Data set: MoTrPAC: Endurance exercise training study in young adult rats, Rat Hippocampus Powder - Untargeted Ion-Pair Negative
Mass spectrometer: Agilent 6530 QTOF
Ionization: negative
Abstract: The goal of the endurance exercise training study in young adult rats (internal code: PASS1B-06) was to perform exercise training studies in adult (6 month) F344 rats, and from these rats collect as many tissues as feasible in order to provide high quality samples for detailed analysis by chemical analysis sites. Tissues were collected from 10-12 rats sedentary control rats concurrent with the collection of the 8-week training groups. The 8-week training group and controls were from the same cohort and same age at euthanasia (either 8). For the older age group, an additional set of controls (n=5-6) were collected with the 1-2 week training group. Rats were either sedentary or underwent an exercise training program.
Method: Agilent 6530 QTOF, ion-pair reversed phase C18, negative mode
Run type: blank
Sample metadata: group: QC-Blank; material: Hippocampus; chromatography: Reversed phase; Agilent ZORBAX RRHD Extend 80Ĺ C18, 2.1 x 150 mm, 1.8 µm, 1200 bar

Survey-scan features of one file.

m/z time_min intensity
889.787 3.78 9.7e2
625.873 3.78 6.7e2
649.870 3.78 6.5e2
795.872 3.78 6.1e2
517.965 3.79 8.7e2
704.907 3.79 8.6e2
731.894 3.79 7.2e2
528.902 3.79 6.3e2
749.924 3.79 6.1e2
568.926 3.81 8.4e2
655.969 3.81 8.1e2
711.925 3.81 7.8e2
820.881 3.81 6.1e2
640.955 3.83 1.0e3
662.989 3.83 8.6e2
531.978 3.83 6.6e2
738.970 3.83 6.5e2
676.928 3.83 6.4e2
134.895 3.86 1.4e3
692.917 3.86 1.2e3
434.952 3.86 9.3e2
700.923 3.86 8.1e2
811.904 3.86 7.6e2
707.886 3.86 7.4e2
573.970 3.86 6.9e2
622.973 3.88 1.2e3
518.951 3.88 9.3e2
714.960 3.88 7.7e2
671.874 3.88 6.1e2
536.921 3.89 9.5e2
812.874 3.89 6.0e2
734.921 3.91 1.1e3
593.956 3.91 1.1e3
823.860 3.91 6.6e2
705.871 3.91 6.1e2
793.919 3.93 7.6e2
832.935 3.93 6.4e2
874.885 3.94 6.8e2
668.933 3.94 6.2e2
621.001 3.96 1.1e3
648.923 3.96 9.4e2
586.937 3.96 6.5e2
695.915 3.96 6.5e2
777.881 3.96 5.9e2
628.874 3.98 7.3e2
729.901 3.99 1.1e3
665.849 3.99 8.8e2
476.966 3.99 8.0e2
608.908 3.99 7.3e2
676.943 3.99 7.0e2
771.887 3.99 6.6e2
616.929 4.01 1.3e3
692.918 4.01 1.0e3
688.915 4.01 8.0e2
647.895 4.01 7.1e2
716.937 4.03 1.2e3
708.880 4.03 8.6e2
674.864 4.03 7.8e2
829.847 4.03 6.8e2
201.958 4.04 1.4e3
574.953 4.04 1.4e3
611.922 4.04 1.2e3
600.955 4.04 1.0e3
698.925 4.04 9.5e2
583.851 4.04 9.1e2
652.922 4.04 8.7e2
669.934 4.04 8.4e2
714.960 4.04 7.9e2
748.780 4.04 6.1e2
618.932 4.06 8.9e2
612.908 4.06 8.8e2
440.967 4.06 8.7e2
747.855 4.06 7.7e2
700.929 4.06 7.7e2
714.950 4.06 7.1e2
693.924 4.08 9.2e2
790.889 4.08 6.5e2
522.970 4.08 6.2e2
767.832 4.09 8.2e2
634.940 4.09 8.2e2
690.913 4.09 8.0e2
578.932 4.09 7.9e2
732.929 4.11 1.1e3
816.923 4.11 1.0e3
736.905 4.11 9.1e2
717.937 4.11 6.3e2
687.910 4.13 1.3e3
685.816 4.13 9.3e2
740.940 4.13 8.2e2
807.831 4.13 7.0e2
630.877 4.13 6.3e2
482.982 4.14 1.1e3
729.887 4.14 9.5e2
635.941 4.14 7.8e2
647.882 4.14 6.8e2
663.858 4.14 6.4e2
199.852 4.14 6.3e2
505.871 4.14 5.9e2
118.926 4.16 1.5e3
614.912 4.16 9.1e2
652.910 4.16 7.8e2
665.867 4.16 7.6e2
534.928 4.18 1.1e3
545.013 4.18 9.5e2
532.918 4.18 8.3e2
753.910 4.18 7.4e2
552.888 4.18 7.3e2
672.874 4.18 7.2e2
592.939 4.19 1.1e3
410.938 4.19 8.3e2
722.949 4.19 7.2e2
713.882 4.19 6.3e2
102.976 4.21 1.3e3
692.917 4.21 1.1e3
632.886 4.21 9.6e2
531.922 4.21 9.4e2
615.953 4.21 9.2e2
623.885 4.21 9.1e2
854.822 4.21 6.6e2
746.810 4.21 6.3e2
850.745 4.21 6.2e2
674.872 4.21 5.9e2
676.937 4.23 8.4e2
846.895 4.23 7.5e2
518.953 4.24 1.0e3
734.919 4.24 8.9e2
695.917 4.24 8.7e2
640.966 4.24 7.8e2
631.870 4.24 6.8e2
771.901 4.24 6.2e2
662.989 4.26 8.6e2
708.872 4.26 8.1e2
671.865 4.26 7.2e2
813.895 4.26 6.4e2
714.876 4.28 1.0e3
711.931 4.28 9.6e2
398.981 4.28 8.5e2
594.941 4.28 6.7e2
774.921 4.28 6.7e2
951.824 4.28 6.6e2
525.903 4.28 6.4e2
822.865 4.28 6.1e2
853.898 4.28 6.1e2
608.910 4.29 1.1e3
610.905 4.29 1.1e3
611.923 4.29 1.1e3
675.952 4.29 9.0e2
612.918 4.29 8.3e2
531.979 4.31 9.0e2
829.881 4.31 7.9e2
965.998 4.31 6.7e2
828.799 4.31 6.2e2
429.949 4.33 1.4e3
823.845 4.33 1.1e3
616.924 4.33 9.9e2
1080.942 4.33 9.2e2
530.918 4.33 9.2e2
630.869 4.33 8.2e2
714.962 4.33 7.5e2
809.905 4.33 7.4e2
636.972 4.33 6.6e2
726.835 4.34 9.2e2
625.882 4.34 8.6e2
476.963 4.34 8.4e2
718.886 4.34 7.6e2
652.924 4.36 1.0e3
571.908 4.36 8.6e2
710.878 4.36 7.2e2
422.997 4.38 1.1e3
650.926 4.38 1.1e3
141.017 4.38 1.0e3
613.920 4.38 9.2e2
416.979 4.38 9.2e2
550.887 4.38 9.1e2
523.910 4.38 6.8e2
696.923 4.38 6.1e2
693.924 4.39 1.1e3
562.986 4.39 1.1e3
789.882 4.39 7.6e2
374.992 4.41 1.5e3
576.933 4.41 1.1e3
690.915 4.41 1.1e3
540.972 4.41 1.0e3
714.956 4.41 9.8e2
398.982 4.41 9.0e2
670.866 4.41 8.6e2
660.933 4.41 8.5e2
603.910 4.41 8.1e2
982.994 4.41 7.7e2
514.952 4.41 7.2e2
532.915 4.43 1.3e3
696.912 4.43 9.3e2
760.821 4.43 9.0e2
608.903 4.43 8.9e2
982.026 4.43 8.8e2
1039.927 4.43 8.4e2
667.929 4.43 6.9e2
771.908 4.43 6.5e2
816.924 4.43 6.2e2
1079.941 4.44 1.8e3
611.924 4.44 1.7e3
747.866 4.44 9.9e2
629.920 4.44 9.4e2
752.903 4.44 8.5e2
492.953 4.44 8.5e2
134.894 4.44 7.8e2
316.979 4.44 7.3e2
651.928 4.44 6.7e2
447.922 4.46 1.0e3
742.862 4.46 8.7e2
711.882 4.46 8.2e2
552.884 4.46 7.6e2
835.851 4.46 7.0e2
536.929 4.46 6.4e2
504.932 4.46 6.4e2
769.911 4.48 1.1e3
365.919 4.48 9.4e2
665.857 4.48 8.0e2
636.869 4.48 7.4e2
662.927 4.48 6.8e2
698.937 4.48 6.8e2
738.954 4.48 6.5e2
492.940 4.48 6.3e2
787.886 4.49 8.2e2
628.867 4.49 8.1e2
117.929 4.49 7.6e2
618.926 4.49 7.5e2
553.942 4.49 6.6e2
612.910 4.49 6.2e2
236.972 4.51 1.0e3
811.900 4.51 8.8e2
790.880 4.51 7.2e2
449.910 4.51 6.3e2
545.014 4.51 5.9e2
554.969 4.53 8.7e2
600.955 4.53 8.3e2
410.936 4.53 7.9e2
625.880 4.53 7.6e2
572.938 4.53 7.3e2
825.843 4.53 6.9e2
673.933 4.53 6.9e2
730.921 4.53 6.9e2
853.898 4.54 6.4e2
620.999 4.56 9.3e2
754.869 4.56 6.4e2
614.922 4.58 8.1e2
640.964 4.58 6.8e2
610.915 4.58 6.8e2
733.924 4.58 6.0e2
653.915 4.59 9.0e2
714.957 4.59 8.9e2
774.919 4.59 8.7e2
698.921 4.59 8.5e2
757.951 4.59 7.3e2
965.999 4.59 7.0e2
623.879 4.61 8.4e2
632.885 4.61 8.4e2
720.972 4.61 8.3e2
590.867 4.61 7.8e2
525.897 4.61 7.5e2
678.818 4.61 7.0e2
59.015 4.61 6.7e2
347.945 4.62 7.4e2
652.925 4.64 9.5e2
706.881 4.64 7.8e2
749.854 4.64 7.5e2
700.911 4.64 7.3e2
789.880 4.64 6.2e2
695.915 4.64 6.1e2
558.965 4.66 1.1e3
691.912 4.66 9.1e2
573.966 4.66 9.1e2
648.921 4.66 6.5e2
871.886 4.66 6.4e2
669.941 4.67 9.8e2
754.886 4.67 6.9e2
476.965 4.69 9.7e2
530.923 4.69 8.7e2
772.908 4.71 8.5e2
631.956 4.71 7.7e2
635.942 4.71 6.6e2
687.911 4.72 1.6e3
552.881 4.72 8.8e2
736.926 4.72 7.2e2
767.829 4.72 7.0e2
700.934 4.72 6.9e2
667.926 4.72 6.3e2
587.937 4.74 9.6e2
656.959 4.74 9.1e2
510.934 4.74 8.6e2
796.958 4.74 8.1e2
787.775 4.74 8.0e2
640.962 4.74 7.7e2
905.856 4.74 7.5e2
633.949 4.74 7.1e2
712.859 4.74 6.0e2
482.981 4.76 7.5e2
705.881 4.77 1.2e3
201.957 4.77 1.2e3
744.922 4.77 7.9e2
713.878 4.77 6.8e2
703.886 4.77 6.5e2
117.929 4.77 6.4e2
392.965 4.79 1.0e3
696.921 4.79 8.5e2
856.925 4.79 6.6e2
584.851 4.79 6.5e2
607.903 4.81 1.1e3
692.911 4.81 8.9e2
708.885 4.81 7.0e2
747.854 4.81 6.4e2
691.928 4.81 6.1e2
644.988 4.81 6.0e2
774.916 4.82 8.2e2
706.887 4.82 7.9e2
601.813 4.82 7.5e2
829.859 4.82 7.1e2
755.887 4.82 6.5e2
829.897 4.82 6.2e2
609.930 4.82 6.1e2
517.967 4.84 8.7e2
695.907 4.84 8.5e2
614.982 4.84 7.8e2
525.900 4.86 9.6e2
629.875 4.86 9.5e2
640.971 4.86 8.8e2
704.918 4.86 6.9e2
574.944 4.87 1.5e3
689.907 4.87 1.2e3
447.919 4.87 9.9e2
787.893 4.87 8.2e2
578.930 4.87 7.4e2
851.905 4.87 6.1e2
772.915 4.89 1.0e3
662.988 4.89 1.0e3
668.936 4.89 9.8e2
767.911 4.89 8.2e2
531.980 4.89 7.8e2
709.865 4.89 7.6e2
159.940 4.91 1.7e3
743.870 4.91 8.1e2
751.938 4.91 8.0e2
596.957 4.91 6.7e2
712.890 4.91 6.3e2
347.946 4.92 7.6e2
749.848 4.92 7.4e2
810.834 4.92 7.4e2
410.938 4.92 6.8e2
630.869 4.92 6.7e2
645.894 4.92 6.3e2
650.934 4.94 9.9e2
756.945 4.94 9.8e2
621.000 4.94 9.5e2
562.981 4.94 7.7e2
626.869 4.94 6.7e2
788.889 4.94 6.3e2
605.909 4.96 1.4e3
663.861 4.96 9.5e2
534.920 4.96 8.5e2
705.870 4.96 8.5e2
554.969 4.96 8.4e2
598.952 4.96 8.1e2
718.895 4.96 7.4e2
793.920 4.96 7.1e2
741.845 4.96 6.5e2
805.883 4.96 6.5e2
729.897 4.97 1.3e3
745.862 4.97 1.1e3
616.930 4.97 8.7e2
789.887 4.97 8.1e2
720.975 4.97 7.8e2
633.954 4.97 7.3e2
688.912 4.97 7.2e2
705.889 4.99 1.1e3
763.898 4.99 6.7e2
647.896 5.01 8.6e2
708.877 5.01 8.3e2
887.868 5.01 7.4e2
144.924 5.01 7.3e2
455.994 5.02 1.1e3
527.925 5.02 8.7e2
675.875 5.02 7.5e2
695.918 5.02 6.4e2
662.924 5.04 8.0e2
59.015 5.04 7.6e2
732.840 5.04 6.1e2
769.913 5.06 1.2e3
747.865 5.06 1.1e3
665.851 5.06 1.0e3
560.892 5.06 9.4e2
796.956 5.06 8.1e2
618.915 5.06 7.0e2
826.858 5.06 6.6e2
655.970 5.06 6.5e2
767.914 5.06 5.9e2
517.968 5.07 6.4e2
690.901 5.09 7.9e2
673.887 5.09 7.6e2
717.946 5.09 7.3e2
614.912 5.11 1.1e3
